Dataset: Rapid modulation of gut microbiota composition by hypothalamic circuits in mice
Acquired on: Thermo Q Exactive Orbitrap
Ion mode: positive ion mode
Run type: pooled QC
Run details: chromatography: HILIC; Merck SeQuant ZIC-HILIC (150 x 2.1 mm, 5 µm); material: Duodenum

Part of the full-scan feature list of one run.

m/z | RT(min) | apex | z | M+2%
258.2061 | 5.94 | 2.8e5 | - | -
83.0396 | 5.94 | 2.6e5 | - | -
66.0340 | 5.94 | 1.8e5 | - | -
531.3429 | 5.94 | 1.7e5 | - | -
438.3210 | 5.94 | 1.0e5 | 1 | -
382.2584 | 5.94 | 1.0e5 | - | -
95.0562 | 5.94 | 4.4e4 | - | -
517.2815 | 5.94 | 4.2e4 | - | -
661.3171 | 5.94 | 3.9e4 | - | -
609.2282 | 5.94 | 3.7e4 | - | -
105.0447 | 5.94 | 3.0e4 | - | -
227.2193 | 5.94 | 2.6e4 | - | -
383.2287 | 5.94 | 2.5e4 | - | -
95.0850 | 5.94 | 2.5e4 | - | -
529.2941 | 5.99 | 5.8e5 | 1 | -
190.0974 | 5.99 | 3.2e5 | - | -
414.2846 | 5.99 | 1.7e5 | - | -
206.0480 | 5.99 | 1.4e5 | - | -
206.0844 | 5.99 | 1.2e5 | - | -
416.3006 | 5.99 | 8.2e4 | - | -
330.2633 | 5.99 | 7.9e4 | - | -
771.3804 | 5.99 | 7.4e4 | 1 | -
536.2652 | 5.99 | 5.3e4 | - | -
95.0635 | 5.99 | 5.1e4 | - | -
186.9809 | 5.99 | 3.5e4 | - | -
228.1593 | 5.99 | 3.5e4 | - | -
175.1309 | 5.99 | 2.7e4 | - | -
82.0481 | 6.05 | 7.4e5 | - | -
108.0681 | 6.05 | 5.6e5 | - | -
182.9851 | 6.05 | 5.3e5 | 1 | 16
654.3818 | 6.05 | 2.0e5 | - | -
141.1134 | 6.05 | 1.8e5 | - | -
160.0967 | 6.05 | 1.5e5 | - | -
340.2478 | 6.05 | 1.2e5 | 1 | -
60.0810 | 6.05 | 9.1e4 | - | -
84.0442 | 6.05 | 7.9e4 | - | -
106.0525 | 6.05 | 7.9e4 | - | -
512.2667 | 6.05 | 7.3e4 | - | -
174.1124 | 6.05 | 7.2e4 | - | -
145.0971 | 6.05 | 7.0e4 | - | -
328.2480 | 6.05 | 6.3e4 | - | -
718.5370 | 6.05 | 6.3e4 | 1 | -
182.0811 | 6.05 | 6.1e4 | - | -
139.0501 | 6.05 | 5.4e4 | - | -
138.9953 | 6.05 | 4.2e4 | - | -
181.9881 | 6.05 | 3.7e4 | - | -
152.0705 | 6.05 | 3.5e4 | - | -
436.3056 | 6.05 | 3.5e4 | - | -
197.0008 | 6.05 | 3.1e4 | - | -
136.0757 | 6.05 | 2.7e4 | - | -
92.0019 | 6.05 | 2.7e4 | - | -
89.0707 | 6.05 | 2.6e4 | - | -
143.0815 | 6.05 | 2.6e4 | - | -
76.0758 | 6.05 | 2.5e4 | - | -
126.0661 | 6.05 | 2.5e4 | - | -
168.0655 | 6.05 | 2.4e4 | - | -
521.5120 | 6.05 | 2.2e4 | - | -
160.1331 | 6.05 | 2.0e4 | - | -
102.0913 | 6.10 | 5.3e5 | - | -
79.0291 | 6.10 | 4.9e5 | - | -
412.3053 | 6.10 | 2.7e5 | 1 | -
130.1087 | 6.10 | 2.2e5 | - | -
79.9898 | 6.10 | 1.2e5 | - | -
118.1226 | 6.10 | 1.1e5 | - | -
373.2076 | 6.10 | 1.0e5 | - | -
440.3372 | 6.10 | 9.9e4 | 1 | -
547.3041 | 6.10 | 7.4e4 | - | -
555.3130 | 6.10 | 6.7e4 | - | -
690.5054 | 6.10 | 6.2e4 | - | -
329.1814 | 6.10 | 5.9e4 | - | -
414.3213 | 6.10 | 5.8e4 | - | -
69.0448 | 6.10 | 5.2e4 | - | -
808.5832 | 6.10 | 4.5e4 | - | -
299.2327 | 6.10 | 3.8e4 | - | -
180.9897 | 6.10 | 3.8e4 | - | -
145.9791 | 6.10 | 3.7e4 | - | -
87.0552 | 6.10 | 3.5e4 | - | -
226.0119 | 6.10 | 3.4e4 | - | -
130.1225 | 6.10 | 3.4e4 | - | -
122.0714 | 6.10 | 3.0e4 | - | -
222.1487 | 6.10 | 2.7e4 | - | -
141.9582 | 6.10 | 2.7e4 | - | -
344.2548 | 6.10 | 2.7e4 | - | -
484.2758 | 6.10 | 2.3e4 | - | -
345.2308 | 6.10 | 2.3e4 | - | -
108.0575 | 6.10 | 2.3e4 | - | -
386.2897 | 6.15 | 6.1e5 | 1 | -
156.1382 | 6.15 | 2.1e5 | - | -
300.2894 | 6.15 | 1.6e5 | - | -
391.1970 | 6.15 | 1.5e5 | - | -
174.1488 | 6.15 | 1.4e5 | - | -
410.2898 | 6.15 | 1.4e5 | - | -
550.3512 | 6.15 | 1.1e5 | 1 | -
205.0819 | 6.15 | 9.1e4 | - | -
300.2164 | 6.15 | 8.0e4 | - | -
343.1973 | 6.15 | 6.5e4 | - | -
231.1701 | 6.15 | 6.5e4 | - | -
95.0578 | 6.15 | 5.3e4 | - | -
654.3453 | 6.15 | 5.1e4 | - | -
129.1022 | 6.15 | 5.0e4 | - | -
780.5524 | 6.15 | 4.4e4 | - | -
110.0600 | 6.15 | 3.2e4 | - | -
460.2398 | 6.15 | 3.2e4 | - | -
109.0760 | 6.15 | 2.3e4 | - | -
458.3477 | 6.21 | 1.7e5 | - | -
302.2323 | 6.21 | 1.4e5 | - | -
312.2167 | 6.21 | 8.3e4 | - | -
848.5796 | 6.21 | 7.3e4 | - | -
574.3131 | 6.21 | 6.7e4 | - | -
89.5066 | 6.21 | 3.9e4 | - | -
172.1524 | 6.21 | 2.3e4 | - | -
133.0793 | 6.21 | 2.1e4 | - | -
144.9880 | 6.21 | 2.0e4 | - | -
82.0481 | 6.26 | 6.5e5 | - | -
61.0399 | 6.26 | 4.3e5 | - | -
384.2739 | 6.26 | 4.2e5 | 1 | -
761.3022 | 6.26 | 2.5e5 | 1 | -
824.5797 | 6.26 | 2.2e5 | 1 | -
450.2849 | 6.26 | 1.1e5 | - | -
114.1277 | 6.26 | 8.7e4 | - | -
250.1436 | 6.26 | 8.1e4 | - | -
124.0869 | 6.26 | 8.0e4 | - | -
538.2802 | 6.26 | 5.5e4 | - | -
159.1240 | 6.26 | 4.1e4 | - | -
110.5216 | 6.26 | 4.1e4 | - | -
176.1281 | 6.26 | 3.9e4 | - | -
126.0209 | 6.26 | 3.8e4 | - | -
414.2339 | 6.26 | 2.8e4 | - | -
105.0447 | 6.26 | 2.7e4 | - | -
717.5238 | 6.26 | 2.2e4 | - | -
233.1282 | 6.32 | 4.2e5 | 1 | -
83.0814 | 6.32 | 2.1e5 | - | -
66.0340 | 6.32 | 1.6e5 | - | -
478.3155 | 6.32 | 9.5e4 | - | -
796.5491 | 6.32 | 7.8e4 | 1 | -
83.0749 | 6.32 | 3.3e4 | - | -
160.0756 | 6.32 | 3.0e4 | - | -
152.0647 | 6.32 | 2.3e4 | - | -
430.3161 | 6.37 | 9.8e5 | 1 | -
79.0291 | 6.37 | 4.0e5 | - | -
536.3249 | 6.37 | 2.7e5 | - | -
83.0409 | 6.37 | 2.2e5 | - | -
112.1120 | 6.37 | 3.7e4 | - | -
83.0455 | 6.37 | 3.6e4 | - | -
358.2584 | 6.42 | 5.3e5 | - | -
498.2881 | 6.42 | 5.2e5 | 1 | -
328.3206 | 6.42 | 5.2e5 | 1 | -
110.0200 | 6.42 | 4.3e5 | - | -
166.0723 | 6.42 | 4.1e5 | - | -
454.3161 | 6.42 | 3.9e5 | - | -
774.5424 | 6.42 | 3.2e5 | 1 | -
800.5800 | 6.42 | 3.2e5 | 1 | 17
67.0418 | 6.42 | 3.0e5 | - | -
462.2667 | 6.42 | 2.6e5 | - | -
116.1070 | 6.42 | 2.4e5 | - | -
188.1281 | 6.42 | 2.3e5 | - | -
230.1748 | 6.42 | 2.0e5 | - | -
286.2009 | 6.42 | 1.9e5 | - | -
363.1329 | 6.42 | 1.7e5 | - | -
547.3403 | 6.42 | 9.8e4 | - | -
350.2068 | 6.42 | 9.4e4 | - | -
805.5924 | 6.42 | 8.6e4 | 1 | -
798.5628 | 6.42 | 8.2e4 | - | -
213.1233 | 6.42 | 7.5e4 | - | -
696.4160 | 6.42 | 7.4e4 | - | -
519.2980 | 6.42 | 7.2e4 | - | -
172.1331 | 6.42 | 6.3e4 | - | -
115.0631 | 6.42 | 2.4e4 | - | -
208.1543 | 6.42 | 2.2e4 | - | -
128.1069 | 6.48 | 7.1e5 | 1 | -
428.3004 | 6.48 | 6.0e5 | - | -
218.1134 | 6.48 | 3.7e5 | - | -
224.0950 | 6.48 | 3.4e5 | - | -
780.5888 | 6.48 | 2.8e5 | - | -
274.2010 | 6.48 | 2.4e5 | - | -
74.0600 | 6.48 | 2.4e5 | - | -
201.0869 | 6.48 | 1.3e5 | - | -
485.2870 | 6.48 | 7.1e4 | - | -
356.2429 | 6.48 | 3.7e4 | - | -
144.1019 | 6.48 | 3.6e4 | - | -
83.0802 | 6.53 | 4.0e5 | - | -
158.1539 | 6.53 | 3.0e5 | 1 | -
282.2788 | 6.53 | 2.8e5 | - | -
184.0638 | 6.53 | 2.3e5 | - | -
298.2738 | 6.53 | 1.7e5 | - | -
790.5374 | 6.59 | 3.6e5 | - | -
142.1226 | 6.59 | 1.6e5 | - | -
200.1644 | 6.59 | 1.3e5 | - | -
398.2897 | 6.59 | 1.1e5 | - | -
782.6030 | 6.59 | 1.1e5 | 1 | -
876.5587 | 6.59 | 7.0e4 | 1 | -
376.3203 | 6.59 | 3.3e4 | - | -
754.5699 | 6.65 | 2.6e5 | 1 | -
164.0738 | 6.65 | 2.4e5 | - | -
83.0555 | 6.65 | 2.1e5 | - | -
728.5572 | 6.65 | 1.7e5 | - | -
180.1017 | 6.65 | 6.3e4 | - | -
412.2687 | 6.65 | 6.2e4 | - | -
369.3510 | 6.65 | 3.7e4 | - | -
125.1072 | 6.65 | 2.6e4 | - | -
